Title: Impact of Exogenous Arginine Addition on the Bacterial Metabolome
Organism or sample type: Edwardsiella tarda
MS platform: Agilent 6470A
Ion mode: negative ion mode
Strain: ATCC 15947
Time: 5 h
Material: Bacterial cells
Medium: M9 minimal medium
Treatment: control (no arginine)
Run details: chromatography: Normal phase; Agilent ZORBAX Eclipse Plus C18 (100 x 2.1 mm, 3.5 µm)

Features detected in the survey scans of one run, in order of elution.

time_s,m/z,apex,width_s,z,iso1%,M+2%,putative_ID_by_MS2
540,116.0694,4.3e7,3,-,-,-,
540,395.2511,2.7e7,5,-,-,-,
540,395.0671,1.0e7,5,1,17,-,
540,882.4886,6.8e6,3,1,31,-,
540,791.4486,3.9e7,3,1,39,11,
540,395.3659,1.6e7,5,1,21,-,
540,395.2676,6.6e6,6,-,-,-,
540,395.0822,1.1e7,4,1,23,-,
540,392.8795,7.4e6,3,-,-,-,
540,397.5809,6.9e6,4,-,-,-,
541,495.1443,1.6e7,4,1,28,-,
541,860.5068,1.0e8,5,1,41,13,
542,493.2562,1.4e7,4,1,27,-,LPG 17:2; C23H43O9P [M-H]-
542,395.2446,1.0e7,3,-,-,-,
542,267.2329,3.9e8,6,1,18,2,
542,564.2023,3.6e7,7,-,-,-,
542,116.0721,2.3e7,6,-,-,-,
542,817.4645,2.2e7,6,1,50,12,
542,461.3055,2.0e7,3,-,-,-,
542,478.2568,1.4e7,4,1,24,-,
543,464.2778,5.8e9,6,1,22,4,
543,116.0695,7.0e7,5,-,-,-,
543,116.3202,1.5e7,6,-,-,-,
543,214.0476,7.3e6,6,-,-,-,
543,929.5653,2.7e8,5,1,50,15,C44H87N2O14P2-
543,1394.8498,1.4e7,5,1,71,31,
543,103.2856,8.7e6,5,-,-,-,
544,565.2049,1.3e7,7,1,26,-,
544,421.0851,1.1e7,5,-,-,-,
544,538.3148,5.8e6,5,-,-,-,
544,522.2826,1.0e7,6,1,33,-,C24H45NO9P-
544,886.5226,1.4e8,5,1,47,14,
544,105.3088,4.2e7,5,-,-,-,
545,478.2922,6.4e7,5,1,27,5,
545,521.1598,2.2e7,6,1,34,9,
546,253.2172,4.0e8,10,-,-,-,
546,185.0209,7.7e6,12,-,-,-,
546,255.2233,6.8e6,9,-,-,-,
546,626.3310,2.2e8,5,1,32,7,C28H53NO12P-
547,843.4803,7.4e7,6,1,45,14,C40H77O14P2-
